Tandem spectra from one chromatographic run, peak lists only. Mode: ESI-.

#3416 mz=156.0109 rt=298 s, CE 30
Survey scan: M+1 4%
156.0109 (999), 92.0489 (480)

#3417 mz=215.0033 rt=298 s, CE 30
154.9458 (999), 149.1153 (345), 172.9561 (190), 147.0992 (177), 143.9988 (91), 196.9922 (90), 93.0521 (84)

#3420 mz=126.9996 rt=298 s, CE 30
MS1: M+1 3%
71.3462 (999)

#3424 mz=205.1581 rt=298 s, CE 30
205.1585 (999), 135.1163 (14), 85.6839 (13), 136.6283 (13)

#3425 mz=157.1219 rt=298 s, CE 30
157.1219 (999), 113.9246 (599), 98.9373 (159), 75.0070 (62), 93.0525 (49), 113.0952 (35)

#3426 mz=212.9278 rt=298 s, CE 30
149.1151 (999), 147.0994 (422), 142.0032 (202), 93.0522 (189), 157.0144 (146), 92.0489 (144), 136.0421 (118), 141.0003 (110), 137.0458 (98), 156.0108 (98)

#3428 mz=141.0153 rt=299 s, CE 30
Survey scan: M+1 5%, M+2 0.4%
96.3880 (999), 112.4460 (990), 75.6550 (922), 70.7208 (833), 82.8430 (827)

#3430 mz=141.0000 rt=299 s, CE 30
82.9940 (999), 137.0628 (947), 131.0912 (933), 101.8500 (918), 98.1229 (916), 110.1127 (893), 117.9072 (884), 73.0730 (851)

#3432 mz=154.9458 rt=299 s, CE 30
154.9458 (999), 72.9915 (18), 130.0814 (10)

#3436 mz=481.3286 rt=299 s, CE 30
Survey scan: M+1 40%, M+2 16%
203.2171 (999), 471.8409 (640), 274.1000 (616), 74.0682 (538)

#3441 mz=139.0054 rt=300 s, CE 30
96.9585 (999), 139.0056 (369), 95.9410 (53)

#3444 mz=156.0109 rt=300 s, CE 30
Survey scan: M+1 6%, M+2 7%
156.0109 (999), 92.0490 (475), 79.9796 (27)

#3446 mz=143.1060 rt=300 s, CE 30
143.1068 (999), 78.3873 (436), 90.2827 (419), 110.7364 (375)

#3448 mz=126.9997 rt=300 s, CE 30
121.9912 (999), 82.0657 (944), 106.9619 (828), 81.9023 (802)

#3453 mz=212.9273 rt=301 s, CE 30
149.1151 (999), 147.0996 (466), 93.0523 (187), 142.0034 (182), 92.0489 (169), 136.0422 (159), 140.9999 (140), 157.0144 (128), 156.0110 (99), 148.1118 (83)

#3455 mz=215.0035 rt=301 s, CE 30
154.9458 (999), 149.1150 (428), 147.1000 (183), 172.9570 (149), 196.9920 (116), 93.0525 (64), 143.9990 (50)

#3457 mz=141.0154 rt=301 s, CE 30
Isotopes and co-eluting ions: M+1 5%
95.1432 (999), 87.6176 (927), 93.3824 (838), 76.1728 (824)

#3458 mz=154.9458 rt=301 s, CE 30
154.9458 (999), 72.9916 (22), 92.0483 (13)

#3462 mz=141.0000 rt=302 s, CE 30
135.0527 (999), 98.6683 (981), 94.4003 (879), 97.3004 (811), 93.8931 (795)

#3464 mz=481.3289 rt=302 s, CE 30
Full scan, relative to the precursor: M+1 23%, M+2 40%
282.3085 (999), 203.2162 (953), 338.9857 (838), 91.5640 (801), 104.4209 (731), 88.2704 (699), 102.4681 (660)

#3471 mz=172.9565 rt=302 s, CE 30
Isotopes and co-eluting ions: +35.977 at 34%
154.9458 (999), 172.9564 (210)

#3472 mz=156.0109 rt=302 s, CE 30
156.0109 (999), 92.0490 (469), 79.9794 (32), 78.9717 (27)

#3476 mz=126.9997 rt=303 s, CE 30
112.9235 (999), 99.3828 (963), 73.3496 (953), 83.2492 (885)

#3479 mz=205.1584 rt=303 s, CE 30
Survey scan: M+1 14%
205.1585 (999), 203.2089 (20), 165.0177 (15)

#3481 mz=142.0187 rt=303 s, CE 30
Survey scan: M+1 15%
88.7127 (999), 74.8137 (981), 120.7098 (951)

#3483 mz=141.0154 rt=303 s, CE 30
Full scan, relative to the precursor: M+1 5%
124.0236 (999), 110.1255 (977), 116.8626 (877), 115.8560 (836), 110.8594 (829), 131.9324 (825), 74.9827 (813), 95.1183 (785), 104.0589 (767), 97.9478 (759)

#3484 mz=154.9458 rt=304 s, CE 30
154.9458 (999), 72.9914 (37), 97.0322 (9)

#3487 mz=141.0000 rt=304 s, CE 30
98.9539 (999), 83.9574 (993), 81.0284 (951), 98.0701 (915), 93.0798 (877), 133.8354 (860), 113.9186 (839), 97.8586 (779), 132.0353 (761), 121.9570 (755)

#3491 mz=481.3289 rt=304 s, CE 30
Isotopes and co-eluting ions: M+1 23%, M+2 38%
199.4974 (999), 391.2317 (599), 122.5200 (521), 83.7430 (470)

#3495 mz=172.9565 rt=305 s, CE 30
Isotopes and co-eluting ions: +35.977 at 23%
154.9458 (999), 172.9564 (198)

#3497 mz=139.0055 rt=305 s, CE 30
96.9584 (999), 139.0054 (246)

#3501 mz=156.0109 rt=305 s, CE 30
156.0110 (999), 92.0490 (450), 79.9795 (33), 78.9718 (19)

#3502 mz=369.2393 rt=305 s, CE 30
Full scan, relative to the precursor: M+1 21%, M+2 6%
299.2321 (999), 304.2090 (967), 219.8592 (954), 141.1351 (938), 284.3474 (921)

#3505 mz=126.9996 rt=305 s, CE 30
72.0415 (999), 94.6673 (985), 104.7219 (857)

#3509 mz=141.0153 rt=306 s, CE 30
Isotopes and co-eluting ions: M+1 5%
114.4585 (999), 76.5986 (963)

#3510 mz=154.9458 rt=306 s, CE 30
154.9458 (999), 105.8260 (20), 100.5062 (19), 70.3923 (19)

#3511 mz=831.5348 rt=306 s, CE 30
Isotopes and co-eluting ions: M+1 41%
269.2477 (999), 749.5317 (482), 152.9940 (73)

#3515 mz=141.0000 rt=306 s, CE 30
80.7246 (999), 108.4713 (983), 97.9689 (946), 126.8942 (928), 88.8501 (864)

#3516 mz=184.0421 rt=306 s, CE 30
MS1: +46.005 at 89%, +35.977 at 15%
184.0420 (999), 166.0313 (94), 76.9683 (34), 94.9790 (24), 75.0701 (17), 164.0159 (15)

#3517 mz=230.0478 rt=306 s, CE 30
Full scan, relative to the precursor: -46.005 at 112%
203.2063 (999), 135.0256 (659), 81.0604 (629), 152.0193 (625)

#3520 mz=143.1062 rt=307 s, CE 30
143.1063 (999), 99.5256 (491)

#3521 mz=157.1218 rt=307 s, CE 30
157.1219 (999), 113.9247 (641), 98.9378 (172), 93.0524 (76), 113.0956 (51)

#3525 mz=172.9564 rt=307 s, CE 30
154.9458 (999), 172.9565 (196)

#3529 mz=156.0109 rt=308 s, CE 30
156.0110 (999), 92.0490 (470), 79.9795 (44)

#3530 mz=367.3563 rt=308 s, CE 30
367.3568 (999), 203.2075 (14), 154.1278 (11)

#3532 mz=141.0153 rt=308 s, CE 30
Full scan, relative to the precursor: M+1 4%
130.2600 (999), 98.7522 (995), 139.0383 (995), 77.2785 (872)

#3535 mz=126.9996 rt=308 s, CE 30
96.8025 (999), 75.9919 (976)

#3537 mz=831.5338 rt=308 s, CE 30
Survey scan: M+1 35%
269.2477 (999), 749.5319 (430), 152.9944 (64)

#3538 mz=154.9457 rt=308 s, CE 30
154.9459 (999), 81.3565 (19), 142.6681 (18), 148.5822 (17), 106.0521 (16), 140.8264 (15)

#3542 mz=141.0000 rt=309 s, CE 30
98.5322 (999), 70.5250 (810)

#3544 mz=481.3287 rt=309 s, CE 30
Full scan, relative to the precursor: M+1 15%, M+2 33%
391.2345 (999), 203.2196 (706), 126.9695 (617), 472.7591 (554), 331.4002 (519), 95.0505 (517)

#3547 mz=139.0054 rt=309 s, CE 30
96.9585 (999), 139.0059 (355), 121.3192 (60), 77.7163 (55), 77.4872 (54), 85.1571 (52)

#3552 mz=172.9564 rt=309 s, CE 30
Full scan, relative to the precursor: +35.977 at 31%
154.9458 (999), 172.9564 (198)

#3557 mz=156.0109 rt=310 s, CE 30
156.0109 (999), 92.0490 (503), 79.9796 (35)

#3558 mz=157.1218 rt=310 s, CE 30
157.1219 (999), 113.9246 (781), 98.9376 (192), 93.0522 (115), 75.0070 (49)

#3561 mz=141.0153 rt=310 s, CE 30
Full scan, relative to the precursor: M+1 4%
78.2420 (999), 82.0776 (787), 88.5745 (765), 75.7994 (748)

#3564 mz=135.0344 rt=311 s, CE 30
114.1329 (999), 132.8419 (993), 105.9938 (972), 105.8488 (944), 113.0922 (889), 108.1341 (882), 120.1551 (870), 93.8678 (856), 112.9503 (852), 91.0155 (833)

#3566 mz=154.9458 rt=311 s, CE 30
154.9458 (999), 72.9914 (43), 141.2312 (11)

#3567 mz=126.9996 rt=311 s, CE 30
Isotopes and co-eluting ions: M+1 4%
81.5448 (999), 86.7949 (827), 90.0373 (687)

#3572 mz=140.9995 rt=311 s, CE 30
98.9543 (999), 81.0804 (996), 121.0794 (762)

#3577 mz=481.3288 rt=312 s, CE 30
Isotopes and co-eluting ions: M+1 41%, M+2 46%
304.1982 (999), 391.2323 (958), 371.0781 (544), 128.8713 (544), 283.8990 (513), 429.7133 (490), 74.9130 (460)

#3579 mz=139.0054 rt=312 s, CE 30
96.9585 (999), 139.0057 (224), 100.4201 (42)

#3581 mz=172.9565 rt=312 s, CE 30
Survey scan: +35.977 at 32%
154.9458 (999), 172.9565 (204)

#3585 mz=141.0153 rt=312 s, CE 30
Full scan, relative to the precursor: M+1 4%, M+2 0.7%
108.2331 (999), 137.7722 (917), 91.9344 (911)

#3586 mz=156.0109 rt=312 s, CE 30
156.0110 (999), 92.0490 (480), 79.9795 (32), 78.9719 (31)

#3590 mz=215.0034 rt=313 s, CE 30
154.9457 (999), 149.1152 (328), 147.0993 (179), 172.9565 (170), 196.9927 (133), 93.0520 (75), 143.9987 (72), 92.0487 (43)

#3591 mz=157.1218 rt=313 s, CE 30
157.1219 (999), 113.9247 (710), 98.9374 (208), 93.0523 (104), 75.0071 (64), 113.0952 (37), 89.0229 (36)

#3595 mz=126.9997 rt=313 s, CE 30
91.6601 (999), 88.6856 (924)

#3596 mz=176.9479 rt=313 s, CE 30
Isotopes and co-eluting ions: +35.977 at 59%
156.9415 (999), 176.9481 (191), 158.9372 (121), 94.9789 (69)

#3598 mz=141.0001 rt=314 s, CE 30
113.4753 (999), 139.4270 (972), 104.2233 (836), 80.9282 (798)

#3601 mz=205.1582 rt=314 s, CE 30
205.1585 (999), 145.7012 (15), 112.9665 (14)

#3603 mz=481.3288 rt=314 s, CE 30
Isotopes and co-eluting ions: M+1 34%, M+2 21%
304.2019 (999), 175.7237 (404), 193.3320 (386), 106.5416 (357), 89.1569 (353), 77.1030 (334)

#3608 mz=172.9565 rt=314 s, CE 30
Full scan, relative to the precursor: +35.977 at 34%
154.9458 (999), 172.9564 (205)

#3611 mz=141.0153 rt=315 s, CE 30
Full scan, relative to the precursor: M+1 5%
136.0312 (999), 90.5031 (932), 70.2165 (867)

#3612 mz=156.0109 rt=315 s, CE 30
156.0109 (999), 92.0489 (486), 79.9794 (38)

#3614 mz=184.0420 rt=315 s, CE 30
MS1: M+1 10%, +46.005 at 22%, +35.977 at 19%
184.0421 (999), 166.0309 (96), 76.9684 (39), 141.0009 (25), 73.9715 (20)

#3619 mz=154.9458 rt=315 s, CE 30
154.9458 (999), 72.9915 (43), 103.0047 (13), 113.0595 (11), 135.0760 (10)

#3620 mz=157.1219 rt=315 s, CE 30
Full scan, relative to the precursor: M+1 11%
157.1219 (999), 113.9246 (679), 98.9377 (138), 93.0526 (133), 103.0517 (27)

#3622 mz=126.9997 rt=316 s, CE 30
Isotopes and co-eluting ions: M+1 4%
109.3410 (999)

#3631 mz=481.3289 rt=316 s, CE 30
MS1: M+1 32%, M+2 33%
391.2341 (999), 228.8195 (757), 137.0853 (727), 266.9425 (684)

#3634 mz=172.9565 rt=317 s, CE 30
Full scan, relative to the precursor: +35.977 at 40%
154.9458 (999), 172.9564 (209)

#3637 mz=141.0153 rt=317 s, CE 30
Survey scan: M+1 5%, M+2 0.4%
129.3400 (999), 85.5324 (727), 77.8526 (697)

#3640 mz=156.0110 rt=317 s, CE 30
156.0110 (999), 92.0490 (466), 79.9793 (32), 78.9720 (28)

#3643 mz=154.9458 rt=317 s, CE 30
154.9458 (999), 72.9913 (27)

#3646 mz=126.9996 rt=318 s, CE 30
101.2393 (999)

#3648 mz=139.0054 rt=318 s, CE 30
96.9585 (999), 139.0056 (321), 101.2658 (54), 95.3366 (50)

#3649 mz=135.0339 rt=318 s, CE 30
75.7207 (999)

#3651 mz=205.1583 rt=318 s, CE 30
205.1584 (999), 92.0131 (15), 163.1266 (14), 107.8501 (14)

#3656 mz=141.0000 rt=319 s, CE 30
83.8061 (999), 80.3495 (870), 110.0181 (829)

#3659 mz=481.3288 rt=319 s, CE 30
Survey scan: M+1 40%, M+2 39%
202.8279 (999), 448.0976 (731), 247.1560 (703), 187.0682 (616), 250.7563 (612), 426.3395 (598), 127.1584 (583), 273.7782 (558)

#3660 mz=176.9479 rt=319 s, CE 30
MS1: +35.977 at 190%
156.9415 (999), 176.9479 (164), 158.9363 (129), 94.9790 (86)

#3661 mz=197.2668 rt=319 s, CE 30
154.9459 (999), 75.5177 (953), 178.9212 (816), 101.7832 (801), 124.6529 (794), 165.7124 (793), 79.4061 (775)

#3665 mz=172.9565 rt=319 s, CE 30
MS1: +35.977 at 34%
154.9458 (999), 172.9565 (199)

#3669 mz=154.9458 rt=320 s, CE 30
154.9458 (999), 72.9915 (45), 127.1327 (11), 70.9871 (10)

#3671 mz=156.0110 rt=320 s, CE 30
156.0109 (999), 92.0490 (460), 79.9796 (35)

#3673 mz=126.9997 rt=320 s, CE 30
113.1087 (999), 96.8599 (901), 91.1228 (891)

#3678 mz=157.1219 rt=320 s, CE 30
157.1217 (999), 113.9247 (596), 98.9375 (165), 93.0522 (117), 75.0073 (62), 113.0955 (35), 89.0226 (32)

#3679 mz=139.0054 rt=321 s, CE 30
96.9585 (999), 139.0049 (272), 123.3234 (55)

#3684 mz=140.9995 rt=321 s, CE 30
75.3215 (999), 91.2985 (998)

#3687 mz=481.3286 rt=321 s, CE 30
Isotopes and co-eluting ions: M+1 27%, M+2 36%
434.4414 (999), 91.1240 (992), 146.1512 (978), 154.8901 (902), 181.8816 (882), 203.2177 (848), 85.0757 (841), 124.8669 (819)

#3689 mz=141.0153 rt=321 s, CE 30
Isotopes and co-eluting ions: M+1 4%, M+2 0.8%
84.2491 (999), 70.1949 (953), 70.8014 (953), 123.8737 (927), 131.0987 (919), 99.1876 (901), 90.0373 (839)

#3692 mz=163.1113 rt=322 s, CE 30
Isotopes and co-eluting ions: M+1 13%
163.1112 (999), 94.9792 (35), 97.1463 (26), 161.5748 (25), 88.8085 (24), 99.9268 (22)

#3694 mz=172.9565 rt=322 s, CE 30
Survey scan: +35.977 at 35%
154.9458 (999), 172.9565 (205)

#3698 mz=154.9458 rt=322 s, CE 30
154.9458 (999), 72.9915 (54), 111.1451 (11), 70.0726 (10)

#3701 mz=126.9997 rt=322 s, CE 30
99.6171 (999), 92.5548 (776), 92.9053 (766)

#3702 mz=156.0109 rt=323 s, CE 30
156.0109 (999), 92.0490 (498), 79.9796 (36), 78.9718 (32)

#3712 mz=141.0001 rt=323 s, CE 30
131.7604 (999), 99.1062 (919), 94.5205 (897)

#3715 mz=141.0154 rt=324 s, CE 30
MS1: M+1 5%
136.9002 (999), 76.0825 (817), 72.0200 (805), 80.0966 (794), 121.9831 (769), 93.9853 (761), 126.9084 (744), 105.0126 (738), 128.9793 (720), 122.1376 (672)

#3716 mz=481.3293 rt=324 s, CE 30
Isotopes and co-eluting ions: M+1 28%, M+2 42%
201.3742 (999), 391.2341 (807), 167.2053 (740), 166.0371 (675), 162.2757 (664), 78.5758 (662), 242.3610 (598)

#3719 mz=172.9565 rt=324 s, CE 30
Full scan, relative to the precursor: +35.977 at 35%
154.9458 (999), 172.9565 (210)

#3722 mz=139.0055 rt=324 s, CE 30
96.9584 (999), 139.0056 (286), 90.5209 (68)

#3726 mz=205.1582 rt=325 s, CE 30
205.1586 (999), 133.2047 (15), 76.4678 (15), 73.4641 (13), 98.4609 (13), 91.1790 (12)

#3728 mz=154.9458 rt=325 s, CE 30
154.9458 (999), 72.9914 (51), 124.9379 (12)

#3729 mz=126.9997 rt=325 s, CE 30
107.9175 (999), 75.0811 (994), 94.0574 (923), 80.9672 (849)

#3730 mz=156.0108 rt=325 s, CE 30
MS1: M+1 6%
156.0110 (999), 92.0490 (421), 79.9796 (32), 78.9717 (26)

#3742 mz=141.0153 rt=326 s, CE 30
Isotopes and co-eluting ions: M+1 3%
138.0290 (999), 135.2977 (974)

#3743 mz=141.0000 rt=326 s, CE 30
92.7118 (999), 103.1194 (944), 113.7777 (930), 102.9218 (927), 77.1021 (924)

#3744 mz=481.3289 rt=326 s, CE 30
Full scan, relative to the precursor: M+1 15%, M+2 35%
203.2157 (999), 121.0563 (902), 113.0004 (861), 169.2038 (782)

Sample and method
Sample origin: Homo sapiens
MS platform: Thermo Q Exactive Plus Orbitrap
Preparation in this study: 20 uL jejunum supernatant, biphasic liquid-liquid extraction; HILIC and CSH LC-MS/MS in positive and negative modes on Q Exactive Plus; MS-DIAL processing.
Time: time point 1
Material: jejunum lumen supernatant
Method: CSH, negative mode
This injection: factor: Time point 1
Study: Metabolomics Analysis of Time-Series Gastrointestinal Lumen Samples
